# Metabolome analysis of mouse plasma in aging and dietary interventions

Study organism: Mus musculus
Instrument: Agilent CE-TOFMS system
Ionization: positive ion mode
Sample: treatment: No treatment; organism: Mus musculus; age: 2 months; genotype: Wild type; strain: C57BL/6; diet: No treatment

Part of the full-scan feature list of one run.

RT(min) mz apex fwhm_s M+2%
16.03 64.018 2.5e3 18 -
16.04 68.075 2.7e3 3 -
16.05 67.021 3.1e3 7 -
16.05 297.238 2.5e3 7 -
16.07 66.465 5.3e3 6 -
16.07 107.072 3.7e3 12 -
16.10 138.055 3.0e3 5 -
16.12 134.045 3.1e3 7 -
16.13 116.986 3.9e3 7 -
16.13 67.026 3.3e3 4 -
16.13 165.008 3.1e3 8 -
16.14 68.018 4.3e3 11 -
16.15 65.940 9.4e3 7 -
16.15 97.202 2.3e3 6 -
16.17 116.996 4.5e3 8 -
16.17 162.991 3.9e3 11 -
16.17 297.245 2.3e3 21 -
16.18 65.794 1.3e4 4 -
16.18 302.198 5.4e3 7 -
16.18 135.024 3.3e3 5 -
16.20 69.000 5.0e3 6 -
16.21 65.869 1.0e4 4 -
16.23 116.986 4.6e3 6 -
16.25 67.271 2.7e3 12 -
16.27 117.010 2.6e3 5 -
16.27 67.318 2.5e3 8 -
16.27 223.102 2.3e3 23 -
16.28 165.015 2.6e3 10 -
16.30 316.279 3.3e3 7 -
16.31 68.023 3.9e3 3 -
16.31 67.332 2.5e3 7 -
16.32 355.281 6.0e3 89 -
16.32 385.291 2.6e3 37 -
16.32 297.245 2.6e3 9 -
16.37 97.172 5.8e3 89 -
16.38 66.230 7.7e3 5 -
16.38 66.516 4.9e3 4 -
16.38 66.936 3.2e3 5 -
16.39 68.997 5.8e3 92 -
16.39 297.239 2.5e3 7 -
16.40 65.860 1.1e4 7 -
16.41 135.028 3.8e3 48 -
16.41 182.033 3.0e3 48 -
16.42 116.996 4.7e3 17 -
16.44 203.078 3.0e3 101 -
16.45 107.069 3.7e3 6 -
16.45 251.079 2.7e3 6 -
16.45 125.039 2.5e3 21 -
16.47 66.530 5.0e3 3 -
16.47 487.358 3.4e3 89 -
16.47 68.073 2.4e3 5 -
16.48 129.033 1.2e4 9 -
16.49 151.094 4.7e3 33 -
16.51 83.149 2.3e3 17 -
16.53 66.309 6.9e3 3 -
16.53 152.053 4.9e3 5 -
16.54 67.332 2.7e3 3 -
16.55 68.016 4.2e3 7 -
16.58 55.037 1.0e4 19 -
16.58 67.238 2.7e3 5 -
16.58 217.039 2.6e3 6 -
16.59 169.058 4.5e3 5 -
16.59 130.051 4.0e3 6 -
16.61 64.989 2.7e3 7 -
16.62 166.060 2.6e3 32 -
16.62 64.018 2.5e3 38 -
16.63 67.191 3.1e3 7 -
16.64 66.804 3.7e3 5 -
16.65 66.253 7.9e3 7 -
16.65 201.112 2.4e3 14 -
16.65 183.215 2.2e3 5 -
16.67 64.928 2.2e3 7 -
16.68 66.399 5.8e3 5 -
16.68 251.073 2.5e3 19 -
16.69 117.087 9.8e3 5 -
16.70 425.219 6.9e3 274 -
16.70 93.054 3.8e3 8 -
16.71 66.024 8.7e3 16 -
16.71 413.330 2.9e3 5 -
16.71 87.084 2.5e3 8 -
16.73 66.342 6.3e3 5 -
16.73 203.084 2.5e3 3 -
16.73 51.106 2.3e3 103 -
16.73 183.211 2.3e3 11 -
16.75 66.465 5.2e3 7 -
16.75 151.094 4.5e3 9 -
16.77 116.996 4.9e3 10 -
16.78 297.245 2.6e3 18 -
16.79 97.216 2.3e3 7 -
16.80 66.160 1.3e4 6 -
16.80 68.021 4.1e3 13 -
16.80 165.015 2.8e3 6 -
16.81 67.285 2.7e3 6 -
16.81 67.351 2.5e3 7 -
16.83 129.029 1.2e4 6 -
16.84 64.980 2.6e3 11 -
16.85 66.277 7.3e3 5 -
16.85 251.079 2.3e3 5 -
16.88 104.071 7.5e3 6 -
16.90 93.050 4.0e3 17 -
16.90 162.995 3.8e3 22 -
16.91 116.986 4.3e3 7 -
16.91 117.010 2.8e3 4 -
16.92 355.281 6.2e3 84 -
16.92 64.018 2.8e3 37 -
16.92 385.298 2.2e3 3 -
16.93 129.029 1.2e4 11 -
16.93 66.230 7.8e3 9 -
16.93 165.008 2.7e3 11 -
16.94 107.072 3.5e3 19 -
16.94 297.239 2.8e3 5 -
16.94 251.073 2.7e3 22 -
16.94 125.039 2.7e3 39 -
16.94 162.078 2.4e3 5 -
16.95 311.260 4.1e3 9 -
16.97 241.035 5.1e3 7 -
16.99 68.018 4.0e3 11 -
17.02 87.081 2.6e3 35 -
17.03 66.019 8.5e3 5 -
17.03 385.290 2.5e3 8 -
17.04 66.945 3.3e3 5 -
17.05 66.507 5.1e3 4 -
17.05 67.531 2.3e3 7 -
17.07 67.328 2.4e3 5 -
17.08 177.105 4.3e3 5 -
17.08 68.018 3.9e3 5 -
17.10 66.029 8.3e3 5 -
17.10 165.008 2.9e3 7 -
17.10 97.211 2.3e3 9 -
17.11 135.028 3.8e3 78 -
17.11 101.009 2.8e3 10 -
17.11 67.455 2.2e3 7 -
17.14 65.944 9.6e3 7 -
17.14 116.996 4.4e3 8 -
17.15 151.094 5.1e3 34 -
17.15 182.033 2.9e3 18 -
17.18 197.229 2.2e3 105 -
17.20 129.033 1.2e4 8 -
17.20 147.041 8.7e3 34 -
17.20 66.653 4.2e3 7 -
17.21 68.071 2.6e3 4 -
17.21 385.290 2.3e3 8 -
17.22 66.874 3.5e3 9 -
17.22 107.073 3.4e3 19 -
17.22 297.245 2.4e3 21 -
17.23 376.235 6.4e3 7 -
17.23 93.050 3.9e3 8 -
17.24 66.936 3.1e3 7 -
17.24 182.038 2.4e3 6 -
17.27 65.762 1.3e4 5 -
17.27 66.160 1.2e4 6 -
17.27 101.009 3.0e3 11 -
17.28 68.020 4.2e3 21 -
17.28 67.200 2.9e3 3 -
17.29 116.996 4.9e3 7 -
17.29 67.294 2.8e3 7 -
17.29 251.080 2.3e3 11 -
17.32 165.008 3.0e3 21 -
17.33 129.029 1.2e4 9 -
17.34 251.073 2.6e3 32 -
17.35 66.493 5.1e3 5 -
17.37 117.009 2.7e3 8 -
17.38 162.995 3.6e3 15 -
17.39 66.460 5.4e3 5 -
17.39 182.032 3.0e3 12 -
17.40 69.056 8.0e3 207 -
17.40 93.050 4.2e3 29 -
17.40 97.202 2.7e3 7 -
17.41 162.990 3.5e3 8 -
17.41 66.945 3.3e3 5 -
17.42 140.071 5.0e3 8 -
17.42 257.147 4.1e3 5 -
17.42 274.169 3.5e3 9 -
17.43 66.921 3.3e3 7 -
17.43 274.163 3.0e3 8 -
17.44 66.973 3.2e3 8 -
17.45 67.209 2.9e3 7 -
17.45 67.375 2.5e3 9 -
17.48 65.864 1.1e4 8 -
17.49 288.262 5.7e3 39 -
17.50 125.039 2.7e3 22 -
17.50 64.980 2.6e3 7 -
17.51 487.358 3.0e3 19 -
17.52 65.991 8.9e3 6 -
17.53 67.313 2.4e3 5 -
17.54 311.254 5.0e3 111 -
17.54 297.238 2.6e3 14 -
17.55 183.211 2.5e3 33 -
17.57 175.109 4.2e3 7 -
17.57 93.053 4.0e3 9 -
17.57 107.072 3.5e3 6 -
17.57 67.389 2.3e3 10 -
17.60 457.352 3.2e3 431 -
17.61 66.160 1.3e4 5 -
17.62 67.011 3.0e3 7 -
17.62 182.033 2.9e3 8 -
17.62 385.290 2.6e3 17 -
17.64 64.018 2.7e3 17 -
17.65 116.996 4.8e3 6 -
17.65 101.009 2.7e3 14 -
